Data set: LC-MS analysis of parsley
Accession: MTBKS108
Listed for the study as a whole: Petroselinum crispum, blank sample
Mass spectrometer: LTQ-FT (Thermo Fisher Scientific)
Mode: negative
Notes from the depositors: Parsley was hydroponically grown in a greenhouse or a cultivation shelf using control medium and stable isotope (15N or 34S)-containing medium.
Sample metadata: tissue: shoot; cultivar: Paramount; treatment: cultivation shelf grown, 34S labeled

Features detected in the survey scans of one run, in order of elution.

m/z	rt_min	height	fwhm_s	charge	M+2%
909.3275	41.94	2.9e4	18	1	-
613.6957	41.94	2.5e4	33	-	-
861.2112	41.94	2.5e4	14	-	-
667.1886	41.98	9.7e4	14	1	-
589.1783	41.98	7.0e4	18	1	-
417.1772	41.98	6.8e4	25	1	-
837.3423	41.98	5.3e4	29	1	-
1009.2851	41.98	4.7e4	10	1	-
757.2569	41.98	4.1e4	33	1	-
709.1630	41.98	3.8e4	16	-	-
441.1981	41.98	2.9e4	16	-	-
949.2997	42.01	6.0e4	12	1	-
923.3210	42.01	4.9e4	14	1	-
427.1978	42.01	3.0e4	18	-	-
805.3152	42.01	2.7e4	20	-	-
871.2533	42.01	2.7e4	25	1	-
755.2786	42.01	2.6e4	18	-	-
633.2411	42.01	2.6e4	20	-	-
883.2887	42.04	1.1e5	12	1	-
829.2784	42.04	4.5e4	14	1	-
471.1875	42.04	4.1e4	18	1	-
475.2188	42.04	3.3e4	14	-	-
859.3609	42.04	3.1e4	10	1	-
581.1883	42.04	2.9e4	18	-	-
1051.2973	42.04	2.7e4	12	-	-
690.9535	42.04	2.6e4	10	-	-
735.2263	42.04	2.2e4	20	1	-
823.1943	42.08	9.5e4	13	1	-
719.2776	42.08	5.7e4	20	1	-
933.2311	42.08	5.6e4	13	1	-
866.2728	42.08	4.7e4	12	1	-
473.2032	42.08	3.5e4	17	-	-
643.2243	42.11	5.2e4	20	1	-
454.1721	42.11	4.8e4	13	1	-
579.2661	42.11	4.4e4	14	1	-
693.2036	42.11	4.3e4	14	1	-
779.3130	42.11	3.6e4	11	1	-
667.2246	42.11	2.9e4	16	1	-
593.2091	42.14	5.1e4	24	1	-
783.2357	42.14	5.1e4	16	1	-
439.1822	42.14	2.7e4	14	-	-
393.1766	42.14	2.4e4	11	-	-
557.1877	42.17	6.7e4	14	1	-
841.2049	42.17	6.1e4	14	1	-
749.1938	42.17	3.7e4	22	1	-
655.2606	42.17	3.1e4	14	1	-
337.0930	42.20	1.1e5	22	1	-
499.2187	42.20	6.4e4	12	1	-
433.2079	42.20	2.5e4	22	-	-
473.1666	42.20	2.2e4	16	-	-
623.1981	42.22	4.6e4	22	1	-
519.1722	42.22	4.1e4	12	1	-
387.1297	42.22	3.7e4	18	1	-
463.2188	42.22	3.0e4	14	1	-
715.2455	42.22	3.0e4	20	1	-
709.2349	42.22	2.8e4	12	-	-
675.1933	42.22	2.6e4	18	1	-
523.1674	42.22	2.6e4	18	1	-
341.1242	42.22	2.5e4	18	-	-
829.3503	42.25	9.9e4	14	1	12
375.1660	42.25	7.0e4	16	1	-
759.2932	42.25	5.2e4	12	1	-
947.2464	42.25	4.5e4	10	1	-
875.3924	42.25	3.7e4	10	1	-
981.2900	42.25	3.7e4	10	1	-
441.1766	42.25	3.3e4	16	-	-
1021.2475	42.28	9.5e4	14	1	15
345.1555	42.28	5.5e4	14	1	-
841.3505	42.28	5.5e4	10	1	-
583.2244	42.28	4.5e4	47	-	-
695.2190	42.28	3.4e4	20	1	-
977.2577	42.28	2.9e4	10	1	-
849.4136	42.28	2.3e4	10	-	-
503.2500	42.31	8.6e4	14	1	-
915.3511	42.31	8.3e4	13	1	13
431.1924	42.31	5.2e4	14	1	-
897.2312	42.31	4.3e4	16	1	-
649.2345	42.31	3.6e4	18	1	-
871.3607	42.31	3.3e4	13	1	-
545.1515	42.34	8.3e4	22	1	-
631.2606	42.37	2.6e4	15	1	-
593.2815	42.41	1.1e5	17	1	-
651.2670	42.41	6.3e4	20	1	-
877.3347	42.41	5.9e4	11	1	-
833.3451	42.41	3.2e4	20	1	-
791.3351	42.41	3.1e4	17	1	-
465.2343	42.44	9.6e4	15	1	-
873.3032	42.44	5.6e4	17	1	-
497.2242	42.44	2.3e4	20	-	-
1013.4818	42.47	5.0e4	11	1	16
613.2135	42.47	4.0e4	15	1	-
451.1821	42.47	4.0e4	27	1	-
959.3407	42.47	3.3e4	11	1	-
829.3139	42.47	3.0e4	13	1	-
499.2397	42.50	1.3e5	19	1	-
629.2449	42.50	4.1e4	15	1	-
771.1988	42.50	2.9e4	23	1	-
827.2043	42.50	2.4e4	11	1	-
461.2028	42.53	1.1e5	25	1	-
1009.4503	42.53	8.3e4	11	1	14
